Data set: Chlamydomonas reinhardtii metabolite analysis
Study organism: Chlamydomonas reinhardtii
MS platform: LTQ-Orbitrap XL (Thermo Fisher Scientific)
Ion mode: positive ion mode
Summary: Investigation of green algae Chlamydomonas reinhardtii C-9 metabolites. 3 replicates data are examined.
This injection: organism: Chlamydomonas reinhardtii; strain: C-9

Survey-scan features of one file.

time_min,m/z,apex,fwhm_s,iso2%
24.28,1068.724,7.5e4,11,-
24.28,166.108,4.5e4,41,-
24.28,202.119,3.6e4,19,-
24.28,178.600,3.1e4,57,-
24.28,766.907,3.1e4,32,-
24.32,956.327,9.5e4,16,-
24.32,259.064,5.3e4,35,-
24.32,1473.331,4.6e4,13,-
24.32,890.939,3.4e4,89,-
24.32,879.448,3.2e4,74,-
24.36,310.176,1.7e5,29,-
24.36,293.218,6.5e4,22,-
24.36,883.275,4.8e4,10,-
24.36,864.141,4.7e4,16,-
24.36,991.335,4.4e4,32,-
24.36,1215.023,3.7e4,19,-
24.36,843.353,3.4e4,20,-
24.36,347.137,3.1e4,17,-
24.36,512.276,3.1e4,36,-
24.40,206.152,1.4e5,29,-
24.40,883.468,1.2e5,22,-
24.40,1247.802,9.6e4,19,25
24.40,624.404,9.0e4,26,-
24.40,189.135,8.9e4,22,-
24.40,746.319,6.7e4,20,-
24.40,247.038,6.7e4,22,-
24.40,611.090,5.9e4,17,-
24.40,306.048,5.7e4,14,-
24.40,411.296,4.9e4,62,-
24.40,1037.851,4.3e4,22,-
24.40,411.721,3.5e4,22,-
24.40,331.209,3.2e4,35,-
24.40,337.182,3.0e4,14,-
24.45,505.078,4.8e4,22,-
24.45,932.271,4.5e4,20,-
24.45,359.164,4.3e4,20,-
24.45,905.450,4.0e4,17,-
24.45,174.072,3.0e4,13,-
24.50,511.607,7.4e4,47,-
24.50,304.198,6.0e4,23,-
24.50,235.175,5.9e4,38,-
24.50,267.156,3.7e4,27,-
24.50,839.427,3.5e4,73,-
24.50,1123.634,3.2e4,27,-
24.50,609.300,3.2e4,131,-
24.55,786.165,1.6e5,89,-
24.55,760.298,3.4e4,18,-
24.60,862.280,5.3e4,16,-
24.60,840.298,4.5e4,16,-
24.66,160.084,8.2e4,22,-
24.66,420.041,7.1e4,80,-
24.66,187.119,3.8e4,34,-
24.71,150.076,8.3e4,29,-
24.71,188.116,5.8e4,29,-
24.71,1013.317,5.5e4,19,-
24.71,150.032,4.6e4,16,-
24.71,320.034,4.1e4,22,-
24.71,678.283,3.8e4,22,-
24.76,439.101,6.0e4,103,-
24.82,1362.263,4.4e4,226,-
24.82,1005.351,3.4e4,13,-
24.87,549.134,1.9e5,19,-
24.87,152.105,1.5e5,32,-
24.87,303.203,4.6e4,29,-
24.87,571.116,3.6e4,16,-
24.92,647.349,1.8e5,29,-
24.98,226.951,1.4e5,116,-
24.98,235.185,8.3e4,97,-
24.98,808.147,5.9e4,61,-
24.98,810.381,5.1e4,48,-
24.98,866.391,3.9e4,90,-
24.98,376.047,3.0e4,111,-
25.02,832.397,1.4e5,144,-
25.02,1114.552,5.3e4,66,-
25.02,661.370,4.5e4,41,-
25.02,294.939,3.3e4,125,-
25.08,553.595,1.4e5,374,-
25.08,235.186,7.4e4,176,-
25.08,468.182,5.2e4,19,-
25.08,415.699,4.7e4,48,-
25.08,534.936,4.2e4,110,-
25.08,720.293,3.5e4,25,-
25.08,243.089,3.1e4,29,-
25.13,422.106,8.3e4,19,-
25.13,171.592,5.2e4,28,-
25.19,285.119,1.0e5,22,-
25.19,243.560,4.6e4,22,-
25.24,484.116,1.0e5,19,-
25.24,167.071,4.5e4,26,-
25.24,184.102,4.2e4,22,-
25.29,870.309,5.1e4,19,-
25.29,172.108,3.6e4,29,-
25.29,235.169,3.3e4,87,-
25.34,272.172,1.7e5,32,-
25.34,950.356,5.8e4,29,-
25.34,892.291,3.6e4,26,-
25.34,426.630,3.3e4,26,-
25.40,235.175,6.9e4,74,-
25.40,378.046,4.2e4,45,-
25.40,187.623,3.4e4,99,-
25.40,609.256,3.0e4,188,-
25.45,987.239,5.9e4,29,-
25.45,927.259,5.3e4,26,-
25.45,1437.555,4.6e4,26,-
25.51,271.104,1.8e5,20,-
25.51,434.118,1.6e5,26,-
25.51,919.252,1.4e5,26,10
25.51,1545.262,8.8e4,49,-
25.51,1233.018,8.7e4,55,-
25.51,1679.539,8.2e4,19,34
25.51,629.328,6.9e4,42,-
25.51,882.194,6.2e4,26,-
25.51,1657.557,5.2e4,19,-
25.51,929.207,4.9e4,23,-
25.51,838.434,4.6e4,68,-
25.51,1397.871,4.0e4,23,-
25.51,867.238,4.0e4,23,-
25.51,856.241,3.7e4,16,-
25.51,1397.270,3.4e4,19,-
25.51,1235.543,3.3e4,26,-
25.51,609.261,3.0e4,49,-
25.51,441.106,3.0e4,13,-
25.56,1224.553,1.6e5,26,-
25.56,811.272,1.6e5,23,-
25.56,367.195,1.3e5,26,-
25.56,426.129,7.3e4,26,-
25.56,1397.671,5.2e4,20,-
25.56,667.229,4.1e4,20,-
25.56,166.108,4.0e4,13,-
25.56,649.219,3.5e4,16,-
25.56,1701.645,3.4e4,30,-
25.56,909.223,3.1e4,26,-
25.62,810.887,3.9e4,23,-
25.62,629.578,3.8e4,49,-
25.67,1540.770,6.8e4,49,-
25.67,628.826,6.5e4,65,-
25.67,267.156,5.4e4,33,-
25.67,1026.847,4.8e4,71,-
25.67,158.105,3.4e4,23,-
25.73,1231.214,1.8e5,62,-
25.73,1545.012,1.0e5,62,-
25.73,216.171,6.8e4,39,-
25.73,202.629,5.1e4,29,-
25.73,1241.211,5.1e4,55,-
25.78,227.114,7.2e4,26,-
25.78,1236.411,4.1e4,65,-
25.78,739.847,3.8e4,20,-
25.78,838.767,3.2e4,61,-
25.78,1555.750,3.0e4,36,-
25.84,156.077,1.7e5,23,-
25.84,1242.598,5.4e4,20,-
25.84,1545.513,5.1e4,49,-
25.84,493.567,4.8e4,26,-
25.84,701.272,4.8e4,13,-
25.84,1545.764,3.8e4,49,-
25.84,1551.010,3.6e4,59,-
25.84,1228.609,3.1e4,26,-
25.84,1242.999,3.0e4,42,-
25.89,150.076,8.4e4,42,-
25.89,1035.499,5.6e4,36,-
25.89,656.698,5.5e4,55,-
25.89,1242.799,4.8e4,46,-
25.89,1236.211,4.2e4,16,-
25.89,1026.346,3.7e4,71,-
25.89,1541.020,3.4e4,62,-
25.89,159.100,3.2e4,29,-
25.89,1036.001,3.1e4,36,-
25.94,732.303,1.4e5,23,-
25.94,165.100,9.2e4,29,-
25.94,1538.765,6.0e4,68,-
25.94,634.821,4.5e4,23,-
25.94,1027.014,3.8e4,55,-
25.94,310.151,3.6e4,26,-
25.94,170.584,3.6e4,13,-
26.00,217.105,1.4e5,822,-
26.00,1544.761,5.5e4,74,-
26.00,378.042,5.3e4,169,-
26.00,1234.814,4.1e4,77,53
26.00,1544.512,4.1e4,74,-
26.00,1035.667,3.9e4,36,-
26.00,1027.181,3.8e4,62,-
26.05,553.261,1.7e5,160,-
26.05,1080.552,8.7e4,285,-
26.05,170.096,8.7e4,811,-
26.05,629.077,7.9e4,65,-
26.05,1026.680,7.5e4,55,-
26.05,1098.456,5.8e4,19,-
26.05,1241.813,4.9e4,62,-
26.05,577.644,4.5e4,19,-
26.05,1241.612,4.4e4,71,-
26.05,405.009,3.9e4,52,-
26.05,435.696,3.0e4,23,-
26.11,1241.412,7.5e4,26,-
26.11,703.190,5.8e4,16,-
26.11,1242.397,5.1e4,26,-
26.11,268.138,3.9e4,26,-
26.11,1235.014,3.7e4,64,-
26.11,813.420,3.0e4,212,-
26.11,1550.760,2.9e4,68,74
26.16,337.682,6.3e4,23,-
